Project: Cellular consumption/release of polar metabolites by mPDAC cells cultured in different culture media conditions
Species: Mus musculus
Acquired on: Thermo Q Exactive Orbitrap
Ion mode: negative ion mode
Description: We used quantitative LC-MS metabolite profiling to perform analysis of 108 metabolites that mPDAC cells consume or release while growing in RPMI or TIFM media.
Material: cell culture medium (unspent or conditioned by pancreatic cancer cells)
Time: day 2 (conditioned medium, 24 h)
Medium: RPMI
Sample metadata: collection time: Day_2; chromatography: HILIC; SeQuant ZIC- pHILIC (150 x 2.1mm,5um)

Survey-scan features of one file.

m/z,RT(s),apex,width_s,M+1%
181.040,650,7.7e4,12,-
181.037,650,6.9e4,8,-
122.968,650,5.1e4,26,-
277.966,650,5.1e4,28,-
210.093,650,2.8e4,13,-
179.040,650,2.7e4,8,-
172.966,650,2.6e4,6,-
510.968,650,2.3e4,8,-
171.068,650,2.2e4,23,-
326.030,650,2.1e4,13,-
181.022,650,1.9e4,12,-
180.062,651,1.8e5,13,-
296.040,651,8.0e4,20,-
188.941,651,6.7e4,22,-
80.917,651,4.2e4,37,-
162.962,651,4.0e4,14,-
278.003,651,3.9e4,13,-
423.970,651,2.9e4,8,-
199.956,651,2.8e4,25,-
103.016,651,2.4e4,10,-
311.065,651,1.9e4,8,-
94.984,653,1.3e5,36,-
116.929,653,1.3e5,26,-
623.138,653,1.2e5,13,-
134.037,653,1.1e5,11,-
432.991,653,9.1e4,13,21
272.885,653,9.1e4,38,-
281.013,653,6.9e4,12,-
228.934,653,4.6e4,18,-
184.969,653,4.1e4,29,-
78.919,653,3.7e4,29,-
140.920,653,3.5e4,26,-
354.029,653,3.4e4,14,-
156.945,653,3.3e4,18,-
341.112,653,2.7e4,24,-
254.884,654,1.5e5,29,-
234.923,654,9.6e4,14,-
209.936,654,8.6e4,18,17
166.959,654,7.1e4,26,-
132.924,654,6.7e4,40,-
320.014,654,6.6e4,18,-
151.045,654,6.5e4,11,-
154.063,654,5.9e4,20,-
236.955,654,5.9e4,20,-
326.015,654,5.6e4,11,-
298.916,654,5.4e4,19,-
312.901,654,4.4e4,16,-
332.862,654,3.7e4,23,-
300.979,654,3.3e4,17,-
320.898,654,2.9e4,18,-
294.906,654,2.7e4,16,-
406.906,654,2.6e4,19,-
212.930,654,2.4e4,17,-
274.882,654,2.3e4,11,-
183.062,654,2.0e4,8,-
414.879,654,2.0e4,18,-
189.078,654,1.9e4,8,-
233.926,655,1.3e5,18,13
288.911,655,9.6e4,13,-
292.894,655,8.5e4,16,-
336.901,655,7.2e4,22,19
311.904,655,5.8e4,17,-
403.008,655,4.9e4,11,-
287.914,655,3.1e4,14,-
330.864,655,2.6e4,25,-
268.903,655,2.6e4,16,-
196.905,655,2.4e4,24,-
403.993,655,2.1e4,12,-
154.052,655,2.1e4,23,-
286.914,656,1.8e5,17,-
325.031,656,1.5e5,22,-
313.933,656,1.4e5,20,-
258.923,656,5.9e4,30,-
411.093,656,5.4e4,23,-
172.951,656,5.1e4,13,-
94.990,656,4.8e4,17,-
172.953,656,4.8e4,12,-
80.917,656,4.8e4,14,-
155.948,656,4.6e4,18,-
370.872,656,4.4e4,16,-
134.974,656,3.1e4,12,-
137.025,656,2.4e4,32,-
275.937,656,2.3e4,22,-
220.938,656,2.3e4,23,-
255.884,656,2.2e4,24,-
136.938,656,2.1e4,18,-
215.965,656,1.9e4,10,-
237.952,657,3.9e4,18,-
364.892,657,2.5e4,17,-
135.031,657,2.2e4,28,-
98.975,657,2.1e4,14,-
95.985,657,2.0e4,20,-
252.886,659,1.5e5,28,-
178.052,659,9.7e4,13,-
298.096,659,5.0e4,12,-
350.863,659,2.5e4,25,-
116.961,659,1.9e4,5,-
300.993,660,5.8e4,12,-
197.960,660,5.3e4,66,-
94.992,660,3.6e4,11,-
192.913,660,2.0e4,30,-
276.934,661,7.6e4,34,-
263.146,661,4.9e4,12,-
366.966,661,4.3e4,12,-
262.996,661,2.5e4,10,-
342.993,661,2.5e4,12,-
116.036,661,2.3e4,35,-
269.121,661,2.2e4,13,-
151.986,662,6.7e4,12,-
165.043,662,4.1e4,13,-
142.918,662,3.8e4,38,-
74.007,662,2.9e4,10,-
138.021,662,2.4e4,29,-
423.934,662,2.2e4,29,-
120.013,663,2.1e5,18,-
198.956,663,1.7e5,86,-
412.985,663,1.0e5,11,-
501.026,663,5.7e4,8,-
490.963,663,4.6e4,11,-
249.028,663,4.4e4,10,-
479.044,663,3.2e4,7,-
314.933,663,2.8e4,18,-
544.989,663,2.7e4,10,-
172.971,663,2.3e4,16,-
135.046,663,2.2e4,36,-
149.996,663,2.1e4,22,-
286.164,665,7.5e4,10,-
144.031,665,5.5e4,14,-
94.991,665,5.5e4,12,-
638.026,665,3.4e4,18,-
159.450,665,2.1e4,20,-
269.015,665,2.0e4,8,-
164.040,666,2.4e5,11,-
396.960,666,2.1e5,8,18
149.029,666,1.5e5,8,-
94.984,666,1.3e5,13,-
401.977,666,7.8e4,10,-
232.030,666,7.2e4,10,-
319.981,666,5.5e4,7,-
320.979,666,3.3e4,8,-
81.046,666,2.0e4,23,-
241.107,666,2.0e4,12,-
154.089,666,1.9e4,20,-
160.026,667,1.1e5,10,-
152.036,667,6.1e4,8,-
94.986,667,4.8e4,16,-
307.119,667,4.1e4,11,-
172.027,667,3.7e4,23,-
474.938,667,2.5e4,7,-
253.059,667,2.4e4,11,-
349.996,667,2.1e4,6,-
304.119,667,2.1e4,12,-
196.931,667,2.0e4,6,-
149.048,667,2.0e4,12,-
160.951,667,2.0e4,29,-
124.020,667,1.9e4,25,-
78.959,668,1.1e5,5,-
334.102,668,1.0e5,11,-
236.046,668,8.4e4,10,-
129.020,668,6.3e4,5,-
344.979,668,5.9e4,5,-
352.112,668,5.4e4,8,-
209.069,668,3.2e4,8,-
422.956,668,2.8e4,8,-
426.893,669,2.2e5,4,-
270.937,669,1.9e5,5,-
242.993,669,1.9e5,5,-
408.882,669,1.4e5,5,-
248.010,669,8.2e4,5,-
284.950,669,7.2e4,4,-
116.026,669,2.3e4,36,-
338.992,669,2.1e4,7,-
350.904,671,1.9e5,5,-
236.904,671,1.8e5,5,-
412.860,671,1.1e5,5,-
374.850,671,9.2e4,5,-
255.915,671,7.7e4,5,-
256.912,671,6.9e4,4,-
274.874,671,6.7e4,5,-
96.960,671,5.7e4,7,-
430.871,671,5.0e4,5,-
450.090,671,4.4e4,23,-
434.974,671,3.4e4,5,-
175.986,671,3.3e4,30,-
279.024,671,2.8e4,7,-
260.912,671,2.4e4,15,-
454.817,671,2.3e4,5,-
84.012,671,2.3e4,19,-
127.949,671,1.9e4,11,-
474.816,672,7.7e4,6,-
492.827,672,5.8e4,6,-
159.511,672,3.1e4,13,-
423.986,672,2.7e4,7,-
336.879,672,2.3e4,7,-
238.912,672,1.9e4,8,-
534.808,673,5.2e4,21,-
80.966,673,3.7e4,21,-
662.402,673,2.2e4,22,-
201.977,674,7.9e4,21,-
572.794,674,5.4e4,18,-
